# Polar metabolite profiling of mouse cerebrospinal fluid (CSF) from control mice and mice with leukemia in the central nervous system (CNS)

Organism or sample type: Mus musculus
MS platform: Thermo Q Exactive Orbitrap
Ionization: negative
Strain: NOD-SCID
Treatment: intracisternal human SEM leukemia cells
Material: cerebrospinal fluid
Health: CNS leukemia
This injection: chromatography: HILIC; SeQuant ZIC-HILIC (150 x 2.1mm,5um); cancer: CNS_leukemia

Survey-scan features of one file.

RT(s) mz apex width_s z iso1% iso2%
734 492.933 9.5e5 4 1 15 -
734 406.031 9.5e5 11 - - -
734 231.000 6.8e5 13 - - -
734 422.026 6.8e5 9 - - -
734 393.012 6.0e5 5 - - -
734 293.052 6.0e5 16 - - -
734 408.047 5.9e5 13 - - -
734 320.007 4.7e5 6 - - -
734 387.037 4.5e5 10 - - -
735 294.994 1.7e6 23 - - -
735 422.039 1.2e6 11 1 15 -
735 380.084 8.8e5 10 1 18 -
735 367.052 7.0e5 18 - - -
735 200.986 6.4e5 79 - - -
735 440.049 5.4e5 8 1 8 -
737 191.029 8.2e5 10 - - -
737 335.026 7.6e5 18 - - -
737 438.033 7.5e5 8 1 20 -
738 98.967 1.9e6 78 - - -
738 316.031 4.9e5 13 - - -
740 231.015 2.9e6 16 - - -
740 449.058 1.4e6 14 1 25 -
740 205.035 1.1e6 15 - - -
740 197.996 9.7e5 18 - - -
740 366.068 6.5e5 15 1 20 -
740 404.028 5.9e5 18 - - -
742 244.046 1.6e6 11 1 14 -
742 217.035 7.5e5 47 - - -
743 309.992 4.8e5 13 - - -
743 257.982 1.0e6 5 - - -
745 249.025 2.2e6 13 1 12 -
745 215.020 2.1e6 21 - - -
745 164.028 5.7e5 15 - - -
745 160.062 4.8e5 31 - - -
745 431.047 4.5e5 21 - - -
747 319.031 4.9e6 15 1 14 3
747 362.073 3.4e6 12 - - -
747 313.004 2.0e6 31 1 7 15
747 310.989 1.8e6 13 - - -
747 270.011 9.6e5 13 - - -
747 90.971 5.7e5 16 - - -
747 315.036 5.7e5 47 - - -
747 380.053 5.0e5 25 - - -
747 119.035 5.0e5 66 - - -
748 117.019 4.5e6 18 - - -
748 116.983 3.3e6 11 - - -
748 350.042 7.3e5 21 - - -
748 321.047 7.0e5 27 - - -
748 154.004 6.2e5 8 - - -
748 313.020 5.3e5 21 - - -
748 130.051 4.7e5 306 - - -
748 423.079 4.6e5 48 - - -
750 351.038 2.6e6 40 1 13 -
750 197.978 1.3e6 34 - - -
750 197.996 1.1e6 18 - - -
750 151.994 6.7e5 58 - - -
750 363.077 6.1e5 11 1 20 -
750 433.063 5.3e5 29 - - -
750 182.046 4.6e5 116 - - -
751 390.068 1.8e6 14 1 21 -
751 338.045 1.0e6 12 - - -
751 453.089 9.7e5 28 1 20 -
751 198.004 1.5e6 27 - - -
751 237.025 1.3e6 11 - - -
751 421.063 9.4e5 19 - - -
751 333.047 8.8e5 26 - - -
751 312.008 5.2e5 31 - - -
753 362.994 5.0e6 3 1 14 59
753 275.013 2.4e6 3 1 13 -
753 257.982 2.2e6 4 - - -
753 426.938 1.8e6 3 1 15 -
753 259.985 7.4e5 6 - - -
753 432.127 1.6e6 12 1 18 -
753 153.990 9.0e5 8 - - -
753 239.020 6.8e5 14 - - -
753 135.025 5.9e5 16 - - -
753 201.040 4.7e5 23 - - -
755 335.062 3.9e6 14 1 12 -
755 175.025 1.8e6 26 - - -
755 458.903 1.4e6 48 1 21 55
755 273.062 6.7e5 13 - - -
755 393.068 6.7e5 27 - - -
755 382.063 6.4e5 15 1 22 26
755 197.009 6.0e5 19 - - -
755 227.021 5.4e5 33 - - -
755 377.037 5.3e5 19 - - -
755 300.036 5.0e5 37 - - -
755 288.036 4.9e5 28 - - -
755 177.004 4.8e5 19 - - -
756 247.009 4.7e5 13 - - -
756 108.004 2.4e6 106 - - -
756 136.994 1.5e6 92 - - -
756 219.175 5.3e5 305 - - -
756 156.996 4.7e5 50 - - -
758 213.004 5.9e5 31 - - -
758 278.052 4.8e5 18 - - -
759 197.978 1.2e6 11 - - -
761 155.993 5.9e6 112 - - -
761 330.047 3.0e6 15 1 13 -
761 291.036 1.4e6 26 - - -
761 125.007 1.3e6 108 - - -
761 154.966 1.2e6 13 - - -
761 125.002 8.7e5 58 - - -
761 135.986 6.7e5 48 - - -
761 171.030 4.8e5 53 - - -
762 410.094 6.3e5 23 1 22 -
763 89.024 5.8e6 6 - - -
763 117.019 4.7e6 18 - - -
763 213.982 1.7e6 36 - - -
763 360.004 1.3e6 13 - - -
763 270.992 9.9e5 18 - - -
763 154.004 8.4e5 10 - - -
763 375.057 7.5e5 31 - - -
763 125.995 7.2e5 56 - - -
763 257.030 7.1e5 16 - - -
763 287.041 4.7e5 27 - - -
764 461.058 2.3e6 14 1 19 -
764 197.997 1.1e6 15 - - -
764 229.959 8.2e5 65 - - -
766 130.999 1.4e6 36 - - -
766 304.031 1.4e6 12 1 13 -
766 289.020 1.2e6 17 1 15 -
766 345.047 7.3e5 26 1 16 -
766 352.053 6.4e5 28 - - -
766 372.058 5.7e5 13 1 7 -
766 260.041 4.9e5 11 - - -
768 201.004 1.3e6 13 - - -
768 387.058 1.3e6 13 1 17 -
768 153.991 6.6e5 8 - - -
769 219.015 4.8e6 10 1 7 -
769 349.042 2.7e6 16 - - -
769 297.025 1.1e6 15 1 17 -
769 295.885 4.7e5 35 - - -
771 317.052 8.6e5 21 1 17 -
771 174.077 5.3e5 349 - - -
772 99.009 3.7e6 42 - - -
772 331.031 1.8e6 16 1 14 -
774 265.020 7.7e5 14 - - -
774 221.030 6.1e5 21 - - -
776 96.970 5.2e6 42 - - -
776 362.993 5.1e6 3 1 11 -
776 152.989 4.2e6 6 - - -
776 275.013 4.0e6 3 1 9 -
776 276.987 3.9e6 4 - - -
776 512.955 3.8e6 3 1 17 -
776 350.975 3.7e6 3 1 18 14
776 426.937 3.5e6 3 1 16 11
776 260.993 1.9e6 4 - - -
776 321.985 1.8e6 5 - - -
776 110.991 1.5e6 6 - - -
776 100.985 1.3e6 6 - - -
776 122.991 8.7e5 6 - - -
776 333.019 7.8e5 3 1 16 -
776 135.025 6.9e5 19 - - -
776 157.013 6.4e5 8 - - -
776 228.013 6.4e5 3 - - -
776 304.996 5.5e5 4 - - -
776 135.034 4.8e5 60 - - -
776 193.008 4.7e5 15 - - -
777 261.025 1.5e6 47 - - -
777 259.010 7.4e5 29 - - -
777 385.042 4.9e5 19 1 24 -
777 316.068 4.8e5 9 - - -
779 135.035 5.8e5 57 - - -
779 197.996 5.2e5 29 - - -
779 116.987 4.7e5 11 - - -
779 134.046 4.5e5 157 - - -
780 278.980 6.4e5 9 - - -
780 135.025 5.7e5 15 - - -
782 117.019 4.3e6 45 - - -
782 124.040 2.2e6 115 - - -
782 163.061 7.2e5 120 - - -
782 190.007 6.6e5 16 - - -
782 112.988 4.7e5 16 - - -
782 134.994 4.6e5 23 - - -
784 256.955 6.1e5 15 - - -
784 512.955 6.0e5 3 1 28 -
785 248.023 1.0e6 15 - - -
785 237.008 9.9e5 13 - - -
785 204.034 7.3e5 15 - - -
785 216.015 5.4e5 19 - - -
789 135.025 4.8e5 6 - - -
789 249.025 4.6e5 18 - - -
791 353.037 7.7e5 17 - - -
791 320.063 5.1e5 12 - - -
792 235.010 3.6e6 13 1 10 -
792 361.042 2.9e6 13 1 15 -
793 123.999 4.5e6 44 - - -
793 239.020 2.9e6 11 1 12 -
793 271.010 1.6e6 16 1 15 -
793 145.098 1.0e6 15 - - -
793 243.015 7.4e5 16 - - -
795 219.015 1.3e6 15 - - -
795 301.020 1.2e6 18 1 19 -
795 321.047 5.4e5 17 - - -
797 197.009 4.8e5 18 - - -
798 231.015 5.8e6 13 1 10 -
798 159.030 4.1e6 15 - - -
798 275.041 1.9e6 14 1 12 -
798 372.058 9.1e5 14 1 14 -
798 228.999 6.0e5 13 - - -
800 135.025 5.2e5 13 - - -
802 245.030 4.3e6 16 1 9 -
802 204.999 1.6e6 13 - - -
802 345.047 6.5e5 19 - - -
802 187.025 5.0e5 32 - - -
803 169.014 7.7e5 23 - - -
803 330.047 5.4e5 31 - - -
805 213.004 7.0e5 21 - - -
806 123.056 1.9e6 209 - - -
810 198.004 2.1e6 57 1 9 -
810 333.047 6.6e5 24 - - -
810 393.068 4.7e5 20 - - -
811 289.020 5.8e6 13 1 12 -
811 187.966 5.8e6 13 1 5 4
811 143.976 2.2e6 13 - - -
811 245.039 1.4e6 370 - - -
811 303.036 1.1e6 24 - - -
811 341.052 1.1e6 11 1 19 -
811 391.052 1.1e6 19 - - -
811 135.024 4.6e5 11 - - -
812 265.020 1.2e6 15 - - -
813 394.063 4.5e5 15 1 7 -
814 135.025 4.6e5 15 - - -
816 215.997 8.5e5 18 - - -
818 362.993 1.5e6 3 - - -
818 257.982 1.4e6 5 - - -
819 405.079 7.9e5 12 - - -
821 173.104 3.2e6 19 1 6 -
823 89.024 5.7e6 26 - - -
823 183.113 2.7e6 18 - - -
823 320.063 1.8e6 11 1 11 -
823 313.004 9.0e5 115 - - -
823 302.052 5.8e5 13 - - -
823 431.047 5.3e5 18 1 19 -
823 131.083 5.2e5 19 - - -
824 98.967 1.5e6 140 - - -
824 419.047 9.5e5 38 1 18 -
824 257.030 6.7e5 26 1 13 -
826 287.005 1.2e6 14 1 18 -
827 257.982 7.4e5 3 - - -
827 140.983 6.2e5 13 - - -
827 135.025 5.0e5 16 - - -
829 343.031 9.9e5 24 1 15 -
829 317.015 5.9e5 52 - - -
834 157.014 6.3e5 16 - - -
836 362.993 2.2e6 3 1 14 79
836 275.013 1.4e6 5 1 14 -
836 426.938 1.0e6 3 1 17 15
836 257.981 1.0e6 3 1 17 26
836 285.025 4.9e5 82 1 19 -
837 225.004 6.5e5 24 - - -
837 334.042 4.7e5 16 - - -
837 437.058 4.6e5 39 - - -
839 231.015 1.1e6 15 1 9 -
839 283.010 6.3e5 24 1 19 -
839 218.031 4.7e5 15 - - -
840 359.026 8.5e5 18 - - -
844 257.982 1.0e6 4 - - -
844 255.015 8.3e5 18 1 14 -
845 308.026 5.4e5 14 - - -
849 163.113 4.9e5 318 - - -
852 257.982 1.1e6 3 - - -
855 112.937 3.1e6 24 - - -
855 259.010 9.4e5 16 1 17 -
857 257.981 3.7e6 3 1 13 -
857 123.999 3.6e6 28 - - -
857 273.025 1.5e6 38 1 11 -
857 259.985 1.4e6 4 - - -
857 152.989 9.7e5 6 - - -
857 350.975 8.8e5 4 1 17 -
857 416.947 7.2e5 2 - - -
857 508.910 6.6e5 4 - - -
857 276.987 6.6e5 4 - - -
857 277.996 4.9e5 2 - - -
857 321.985 4.5e5 2 - - -
859 360.058 9.7e5 13 - - -
862 370.042 6.0e5 16 1 20 -
862 228.999 5.3e5 16 - - -
863 173.009 1.6e6 16 - - -
863 257.981 8.2e5 3 - - -
863 197.009 7.8e5 24 - - -
865 347.026 5.2e6 16 1 14 3
866 117.019 3.0e6 52 - - -
868 76.970 7.7e5 354 - - -
868 137.036 5.8e5 149 - - -
868 389.037 4.7e5 26 - - -
871 227.020 3.2e6 28 - - -
871 123.999 2.9e6 41 - - -
874 319.031 2.4e6 13 - - -
875 95.980 7.7e5 305 - - -
875 96.977 5.3e5 269 - - -
876 271.010 1.5e6 29 - - -
881 287.005 6.5e5 17 - - -
884 112.937 4.3e6 13 - - -
884 96.970 3.8e6 42 - - -
884 299.005 1.4e6 18 1 16 -
884 116.929 7.6e5 91 - - -
888 272.883 8.0e5 100 - - -
888 149.009 5.7e5 11 - - -
889 106.996 4.9e6 7 - - -
891 111.009 1.1e6 8 - - -
894 257.982 4.6e5 8 - - -
897 106.996 5.3e6 19 - - -
897 194.906 2.4e6 122 - - -
897 111.009 1.3e6 54 - - -
897 228.999 7.0e5 13 1 11 -
899 89.024 4.3e6 18 - - -
899 124.040 1.7e6 16 - - -
901 790.942 7.5e5 5 - - -
904 137.036 5.1e5 63 - - -
904 396.970 4.6e5 13 - - -
907 259.985 2.9e6 3 - - -
907 426.937 2.6e6 3 1 17 13
907 350.975 2.0e6 3 1 12 -
907 364.991 1.8e6 3 1 15 -
907 416.947 1.6e6 3 - - -
907 362.993 1.5e6 3 1 15 -
907 276.987 1.1e6 3 - - -
907 321.985 9.4e5 5 - - -
907 260.993 6.2e5 3 - - -
907 128.035 5.7e6 19 - - -
909 313.020 5.7e5 15 - - -
912 362.994 1.7e6 3 1 13 85
912 381.988 8.6e5 13 1 17 2
912 257.982 7.3e5 3 - - -
912 307.989 5.1e5 3 - - -
915 80.965 1.2e6 37 - - -
917 123.999 2.7e6 5 - - -
917 99.009 1.9e6 65 - - -
917 257.981 8.6e5 3 1 10 -
918 106.996 5.3e6 16 - - -
918 88.004 1.7e6 29 - - -
918 124.040 1.6e6 18 - - -
918 254.982 1.0e6 13 - - -
918 335.026 9.6e5 13 1 13 -
923 123.999 2.4e6 7 - - -
925 89.024 4.0e6 8 - - -
925 96.970 3.4e6 114 - - -
925 101.024 1.2e6 23 - - -
931 128.035 5.7e6 6 - - -
933 378.988 1.1e6 17 - - -
933 169.992 3.8e6 6 - - -
933 350.976 2.4e6 3 1 13 -
933 152.989 2.2e6 6 - - -
933 426.938 1.8e6 3 1 18 12
933 259.984 1.7e6 4 - - -
933 138.986 1.6e6 6 - - -
933 364.991 1.5e6 3 1 15 7
933 100.986 1.2e6 8 - - -
933 416.947 8.7e5 5 - - -
933 110.991 7.5e5 6 - - -
933 321.985 5.6e5 5 - - -
933 213.999 4.8e5 55 - - -
941 381.970 5.5e5 28 1 18 11
941 88.004 1.8e6 23 - - -
941 141.002 1.1e6 7 - - -
941 411.998 8.7e5 15 1 18 -
943 128.035 5.3e6 11 - - -
943 106.996 4.8e6 8 - - -
943 89.024 3.8e6 28 - - -
943 117.019 2.5e6 20 - - -
944 395.968 4.2e6 3 - - -
946 444.948 2.6e6 20 1 16 -
948 106.996 4.9e6 29 - - -
948 141.002 3.5e6 7 - - -
948 245.954 6.3e5 20 - - -
952 184.991 1.2e6 16 1 10 -
954 141.002 4.4e6 7 - - -
954 123.999 2.4e6 26 - - -
954 231.992 5.3e5 16 - - -
956 98.967 1.1e6 26 - - -
957 147.030 5.6e6 13 - - -
957 117.019 2.5e6 11 - - -
964 89.024 3.7e6 13 - - -
966 147.030 5.1e6 11 - - -
966 75.009 2.3e6 68 - - -
966 80.965 1.2e6 31 - - -
966 214.983 6.2e5 11 - - -
966 166.054 5.8e5 302 - - -
969 117.019 2.2e6 26 - - -
970 137.036 4.6e5 15 - - -
972 426.937 4.7e6 3 1 16 13
972 259.984 3.3e6 3 - - -
972 350.975 2.2e6 3 1 15 -
972 416.947 2.1e6 3 - - -
972 362.993 1.9e6 3 1 15 101
972 276.987 1.4e6 3 - - -
972 321.985 1.3e6 3 - - -
972 275.013 1.1e6 3 1 13 -
972 277.995 9.1e5 3 1 14 -
972 260.993 7.2e5 3 - - -
974 98.967 1.1e6 37 - - -
977 147.030 4.9e6 52 - - -
977 124.040 1.5e6 26 - - -
979 128.035 5.1e6 24 - - -
979 123.999 2.2e6 11 - - -
980 89.024 3.6e6 31 - - -
980 241.035 5.0e5 61 - - -
980 96.977 4.9e5 26 - - -
